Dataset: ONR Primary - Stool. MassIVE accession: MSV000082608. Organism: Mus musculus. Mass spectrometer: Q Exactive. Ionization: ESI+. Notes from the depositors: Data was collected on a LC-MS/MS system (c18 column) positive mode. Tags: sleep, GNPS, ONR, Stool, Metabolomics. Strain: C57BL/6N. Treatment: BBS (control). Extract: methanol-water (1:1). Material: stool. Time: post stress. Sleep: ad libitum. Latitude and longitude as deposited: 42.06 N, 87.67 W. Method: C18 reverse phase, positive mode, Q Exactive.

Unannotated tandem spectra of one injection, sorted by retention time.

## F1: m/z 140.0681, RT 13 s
m/z  relative abundance
67.935  4
74.097  67
80.945  19
82.014  19
98.956  6
100.024  90
114.089  5
116.966  85
116.972  14
118.035  28
140.068  100

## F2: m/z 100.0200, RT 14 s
m/z  relative abundance
58.954  9
58.998  85
59.941  5
59.999  4
77.009  69
82.014  100
83.014  5
95.019  14

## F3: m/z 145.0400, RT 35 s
m/z  relative abundance
84.960  26
97.007  9
102.970  5
121.966  10
122.019  100

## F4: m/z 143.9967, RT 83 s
m/z  relative abundance
84.960  100
97.008  10
102.970  15
120.023  27
120.980  4
121.966  4
122.019  52

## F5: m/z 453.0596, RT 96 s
m/z  relative abundance
126.853  5
237.209  5
238.039  23
264.018  100
282.028  97
453.061  26

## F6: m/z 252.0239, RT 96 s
m/z  relative abundance
67.055  5
207.077  10
233.092  14
252.024  100

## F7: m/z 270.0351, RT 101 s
m/z  relative abundance
166.143  5
171.851  6
225.191  5
226.045  64
230.042  20
244.056  7
270.035  100

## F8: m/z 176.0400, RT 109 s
m/z  relative abundance
61.947  19
70.016  19
106.991  21
125.003  33
130.066  20
142.020  100
149.011  39

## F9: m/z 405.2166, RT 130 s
m/z  relative abundance
84.081  30
132.084  100
405.215  12

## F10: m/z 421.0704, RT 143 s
m/z  relative abundance
220.029  9
222.044  20
230.014  5
238.039  4
240.054  7
248.023  100
249.026  4
266.033  82
267.036  5
421.070  29

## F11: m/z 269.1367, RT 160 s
m/z  relative abundance
56.965  4
67.985  3
77.922  4
84.081  4
91.012  4
110.071  7
125.907  3
163.795  4
211.034  7
269.135  100

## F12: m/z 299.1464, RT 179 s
m/z  relative abundance
84.081  8
89.094  4
107.086  5
201.070  5
217.934  4
217.958  5
229.075  8
230.078  8
253.195  20
275.079  10
299.146  100

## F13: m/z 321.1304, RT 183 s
m/z  relative abundance
84.081  23
85.897  7
93.070  6
123.117  9
142.086  7
170.005  7
175.875  6
274.295  6
303.130  10
303.161  8
321.131  100

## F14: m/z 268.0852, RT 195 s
m/z  relative abundance
171.032  8
189.044  5
209.049  7
227.059  54
245.069  100
263.080  47

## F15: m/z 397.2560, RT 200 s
m/z  relative abundance
70.066  3
84.081  6
85.106  2
140.960  3
205.882  3
277.126  3
283.060  4
305.092  3
340.872  3
380.210  3
388.755  3
397.258  100

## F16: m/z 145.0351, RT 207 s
m/z  relative abundance
84.960  16
97.007  8
121.966  7
122.019  100

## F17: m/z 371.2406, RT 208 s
m/z  relative abundance
70.066  1
71.100  1
79.888  1
84.081  1
121.065  2
149.059  2
371.241  100

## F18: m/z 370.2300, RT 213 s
m/z  relative abundance
52.897  2
68.904  2
70.065  2
81.070  2
84.081  3
87.875  2
160.137  2
177.091  2
289.179  3
309.248  2
370.229  100

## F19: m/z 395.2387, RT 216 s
m/z  relative abundance
84.081  79
88.078  49
107.086  62
116.070  62
195.847  61
269.314  54
313.177  100
377.282  64

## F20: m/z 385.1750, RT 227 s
m/z  relative abundance
57.034  2
84.081  3
95.086  3
109.101  3
125.018  2
215.059  3
229.075  4
255.114  5
300.130  3
385.178  100

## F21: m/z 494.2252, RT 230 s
m/z  relative abundance
120.081  5
126.022  15
147.065  4
184.073  9
202.084  100
227.256  4
325.150  4
348.416  4
369.143  6
372.696  4
471.656  4
494.223  67

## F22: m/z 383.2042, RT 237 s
m/z  relative abundance
90.932  6
95.094  6
137.059  6
195.099  10
252.170  6
365.192  9
365.235  11
383.201  100

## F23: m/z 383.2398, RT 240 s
m/z  relative abundance
81.070  5
83.085  3
84.081  5
107.086  4
109.102  4
120.059  4
149.096  5
173.132  5
263.163  4
302.303  4
321.203  8
347.221  6
365.231  4
383.240  100

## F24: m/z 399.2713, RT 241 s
m/z  relative abundance
67.054  3
81.034  3
93.070  3
95.085  3
109.101  2
121.101  2
123.080  3
126.983  2
172.966  2
193.865  4
258.827  2
337.269  5
382.662  3
399.277  100

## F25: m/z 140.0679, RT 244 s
m/z  relative abundance
56.965  52
57.935  5
74.097  65
80.945  5
83.049  3
114.089  5
116.966  23
116.972  17
140.068  100

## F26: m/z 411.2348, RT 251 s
m/z  relative abundance
67.055  5
79.055  5
81.070  7
84.081  11
95.086  10
107.086  8
109.101  7
135.118  6
159.117  8
324.115  6
393.224  12
393.276  7
411.240  100

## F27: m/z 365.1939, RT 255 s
m/z  relative abundance
81.070  9
91.054  7
93.070  7
114.942  7
125.851  8
250.267  8
303.193  8
310.165  7
347.184  12
365.193  100

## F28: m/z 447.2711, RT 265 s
m/z  relative abundance
81.070  6
95.086  9
119.085  6
121.101  5
145.101  6
152.056  9
157.102  6
269.192  5
271.205  10
287.201  10
306.097  5
447.275  100

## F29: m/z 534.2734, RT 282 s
m/z  relative abundance
411.219  5
429.231  17
447.242  55
448.246  5
462.267  6
465.252  100
466.254  12
483.262  6
493.246  19
511.258  15

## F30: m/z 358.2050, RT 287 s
m/z  relative abundance
311.276  7
317.178  58
335.189  100
336.192  8
353.198  16

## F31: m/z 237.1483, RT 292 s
m/z  relative abundance
81.070  13
83.049  8
95.085  28
107.049  8
109.065  7
109.101  10
121.101  9
135.081  8
173.133  10
177.126  12
191.143  100
193.159  9
219.138  38
237.146  58

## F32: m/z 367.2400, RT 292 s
m/z  relative abundance
67.054  43
81.070  51
113.095  50
121.101  57
297.076  100
349.287  57

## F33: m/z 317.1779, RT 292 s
m/z  relative abundance
56.965  8
59.022  8
66.974  7
95.085  9
121.101  9
143.981  9
299.200  9
317.178  100

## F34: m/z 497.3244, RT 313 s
m/z  relative abundance
84.081  3
95.086  3
126.022  11
127.163  3
209.133  3
284.220  3
319.240  4
333.240  6
337.252  10
462.267  6
497.324  100

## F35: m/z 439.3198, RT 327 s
m/z  relative abundance
81.070  55
95.085  100
107.085  68
109.101  60
119.086  55
121.101  47
147.117  50
159.117  67
173.132  57
177.164  45
187.148  59
189.163  76
203.180  53
439.314  93

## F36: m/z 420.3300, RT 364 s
m/z  relative abundance
81.070  54
95.085  100
109.101  83
119.085  54
121.101  46
133.101  66
145.101  63
147.117  48
159.117  51
173.132  50
199.148  46
201.164  41
213.164  42
420.334  93

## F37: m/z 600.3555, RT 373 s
m/z  relative abundance
559.329  24
577.341  100
578.342  15
600.361  12

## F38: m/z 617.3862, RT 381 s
m/z  relative abundance
140.068  7
229.829  6
277.089  91
371.744  6
525.338  12
530.602  7
617.387  100

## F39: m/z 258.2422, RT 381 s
m/z  relative abundance
57.070  12
58.066  30
71.086  8
72.045  9
119.086  9
121.101  7
140.964  6
159.116  6
171.117  7
213.164  11
214.753  7
230.248  100
240.233  48
258.244  68

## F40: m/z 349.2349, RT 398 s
m/z  relative abundance
209.116  4
223.898  3
349.235  100

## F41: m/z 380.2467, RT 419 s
m/z  relative abundance
321.210  56
322.213  7
339.221  100
340.224  12
357.231  42

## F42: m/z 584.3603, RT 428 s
m/z  relative abundance
84.960  11
543.335  21
561.345  100
562.349  17

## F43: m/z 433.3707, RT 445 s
m/z  relative abundance
57.070  5
71.086  4
311.294  100
312.297  78
312.331  4
313.300  75
314.304  12

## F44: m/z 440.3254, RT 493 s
m/z  relative abundance
80.948  2
158.034  18
305.281  5
305.935  2
440.325  100

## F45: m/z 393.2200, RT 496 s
m/z  relative abundance
307.134  16
309.150  27
311.166  24
327.162  16
329.177  100
330.180  12
347.188  32

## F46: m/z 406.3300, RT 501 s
m/z  relative abundance
95.085  4
149.132  5
187.148  5
201.163  16
203.179  5
215.179  5
360.324  100
361.326  4
406.328  70

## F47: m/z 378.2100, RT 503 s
m/z  relative abundance
72.937  5
255.068  4
333.150  13
335.167  54
337.181  100
338.186  7
353.176  4
355.193  87
378.205  4

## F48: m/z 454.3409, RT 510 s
m/z  relative abundance
66.997  3
90.937  2
100.966  3
154.904  3
172.049  14
233.152  3
305.281  12
447.517  3
454.341  100

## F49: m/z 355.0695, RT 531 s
m/z  relative abundance
61.011  14
71.086  7
73.047  39
75.026  10
79.021  16
91.057  100
93.037  20
95.016  29
117.073  16
131.089  15
268.978  10
285.009  51
286.010  8
355.069  34

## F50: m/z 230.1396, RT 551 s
m/z  relative abundance
50.059  6
148.086  18
188.117  8
221.140  7
230.141  100

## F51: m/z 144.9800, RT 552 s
m/z  relative abundance
62.929  20
103.955  10
121.966  100
144.982  5

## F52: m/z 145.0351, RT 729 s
m/z  relative abundance
62.929  8
84.960  15
97.008  9
121.966  34
122.019  100
